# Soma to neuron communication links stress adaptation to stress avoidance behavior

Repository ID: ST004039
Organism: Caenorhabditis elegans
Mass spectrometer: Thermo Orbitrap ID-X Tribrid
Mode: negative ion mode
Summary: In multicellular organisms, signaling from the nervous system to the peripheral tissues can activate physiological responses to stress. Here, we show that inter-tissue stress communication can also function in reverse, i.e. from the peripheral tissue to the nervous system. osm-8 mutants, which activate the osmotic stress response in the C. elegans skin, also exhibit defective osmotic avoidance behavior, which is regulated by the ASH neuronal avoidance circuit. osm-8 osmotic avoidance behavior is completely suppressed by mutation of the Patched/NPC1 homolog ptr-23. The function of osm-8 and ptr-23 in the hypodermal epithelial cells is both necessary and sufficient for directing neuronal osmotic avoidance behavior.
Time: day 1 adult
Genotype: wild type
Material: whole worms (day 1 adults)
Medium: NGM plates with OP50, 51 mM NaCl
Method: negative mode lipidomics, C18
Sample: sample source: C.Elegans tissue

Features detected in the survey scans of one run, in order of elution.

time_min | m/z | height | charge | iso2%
14.99 | 559.2754 | 4.8e4 | - | -
15.02 | 816.5746 | 1.6e5 | 1 | -
15.02 | 605.3174 | 5.5e4 | - | -
15.02 | 302.1688 | 4.7e4 | - | -
15.05 | 672.5778 | 4.2e5 | 1 | -
15.05 | 561.2912 | 6.6e4 | - | -
15.05 | 573.2912 | 6.2e4 | - | -
15.05 | 461.3115 | 5.2e4 | - | -
15.05 | 411.2746 | 5.0e4 | - | -
15.07 | 748.3851 | 2.3e5 | - | -
15.07 | 612.5565 | 2.1e5 | 1 | -
15.07 | 850.5567 | 1.7e5 | 1 | -
15.07 | 325.1654 | 1.3e5 | - | -
15.07 | 834.5601 | 9.8e4 | - | -
15.07 | 611.4886 | 9.4e4 | - | -
15.07 | 690.4941 | 8.3e4 | - | -
15.07 | 1490.1713 | 6.3e4 | - | -
15.10 | 899.6452 | 1.7e5 | 1 | -
15.10 | 638.5076 | 9.4e4 | - | -
15.10 | 716.5681 | 6.9e4 | - | -
15.10 | 499.2542 | 5.8e4 | - | -
15.12 | 745.5380 | 2.1e5 | - | -
15.12 | 776.5588 | 1.3e5 | 1 | -
15.12 | 301.2170 | 7.6e4 | - | -
15.12 | 346.1584 | 5.6e4 | - | -
15.12 | 420.2315 | 5.5e4 | - | -
15.15 | 395.3890 | 1.2e5 | - | -
15.15 | 931.6661 | 9.8e4 | - | -
15.15 | 843.6911 | 9.8e4 | - | -
15.15 | 393.2125 | 5.7e4 | - | -
15.15 | 257.2395 | 5.6e4 | - | -
15.15 | 371.1342 | 4.6e4 | - | -
15.17 | 832.5463 | 3.1e5 | 1 | -
15.17 | 896.6374 | 1.0e5 | 1 | -
15.17 | 774.5645 | 8.9e4 | - | -
15.17 | 577.2862 | 6.7e4 | - | -
15.17 | 469.3165 | 4.7e4 | - | -
15.20 | 691.5641 | 3.1e5 | - | -
15.20 | 815.5699 | 1.9e5 | - | -
15.20 | 797.6110 | 1.9e5 | - | -
15.20 | 822.5616 | 1.7e5 | - | -
15.20 | 777.6235 | 1.6e5 | - | -
15.20 | 769.5796 | 1.3e5 | - | -
15.20 | 800.5796 | 1.2e5 | - | -
15.20 | 515.2493 | 7.7e4 | - | -
15.20 | 397.2591 | 6.1e4 | - | -
15.20 | 345.1185 | 5.9e4 | - | -
15.20 | 545.3327 | 5.2e4 | - | -
15.22 | 780.5535 | 3.2e5 | 1 | -
15.22 | 637.5043 | 2.4e5 | - | -
15.22 | 801.6447 | 1.7e5 | 1 | -
15.22 | 693.5598 | 9.4e4 | - | -
15.22 | 447.1867 | 5.4e4 | - | -
15.25 | 676.5272 | 2.6e5 | - | -
15.25 | 814.5955 | 2.1e5 | 1 | -
15.25 | 743.6055 | 1.1e5 | - | -
15.25 | 802.5921 | 1.0e5 | - | -
15.25 | 771.5729 | 8.6e4 | - | -
15.25 | 305.1240 | 6.7e4 | - | -
15.25 | 388.2053 | 6.5e4 | - | -
15.25 | 589.3226 | 5.7e4 | - | -
15.25 | 341.1236 | 5.6e4 | - | -
15.25 | 439.3060 | 4.9e4 | - | -
15.27 | 742.5384 | 4.3e5 | 1 | -
15.27 | 838.5566 | 1.9e5 | 1 | -
15.27 | 1413.1492 | 1.7e5 | - | -
15.27 | 815.5433 | 1.6e5 | 1 | -
15.27 | 704.5092 | 1.1e5 | - | -
15.27 | 850.6288 | 9.3e4 | - | -
15.27 | 847.5992 | 8.2e4 | - | -
15.27 | 445.2802 | 6.5e4 | - | -
15.27 | 357.2641 | 5.6e4 | - | -
15.27 | 405.2490 | 5.3e4 | - | -
15.27 | 429.2854 | 5.0e4 | - | -
15.27 | 587.3067 | 4.8e4 | - | -
15.27 | 453.3580 | 4.8e4 | - | -
15.30 | 613.4863 | 2.6e5 | 1 | -
15.30 | 713.5929 | 2.4e5 | - | -
15.30 | 874.6441 | 1.9e5 | - | -
15.30 | 851.6649 | 1.3e5 | - | -
15.30 | 416.2367 | 6.0e4 | - | -
15.30 | 577.3225 | 5.6e4 | - | -
15.30 | 589.2863 | 5.5e4 | - | -
15.30 | 497.3114 | 4.7e4 | - | -
15.32 | 770.6129 | 4.4e5 | 1 | -
15.32 | 820.6059 | 2.4e5 | 1 | -
15.32 | 833.6097 | 1.7e5 | - | -
15.32 | 1488.0987 | 1.4e5 | 1 | 68
15.32 | 359.2435 | 5.4e4 | - | -
15.32 | 397.2954 | 5.3e4 | - | -
15.32 | 1491.1801 | 5.2e4 | 1 | -
15.35 | 929.6558 | 3.3e5 | 1 | -
15.35 | 908.6369 | 2.3e5 | 1 | -
15.35 | 812.5416 | 1.7e5 | - | -
15.35 | 521.4934 | 7.3e4 | - | -
15.35 | 519.3170 | 6.1e4 | - | -
15.35 | 397.2591 | 5.5e4 | - | -
15.35 | 633.3484 | 5.1e4 | - | -
15.37 | 859.6500 | 1.9e5 | - | -
15.37 | 310.2022 | 1.1e5 | - | -
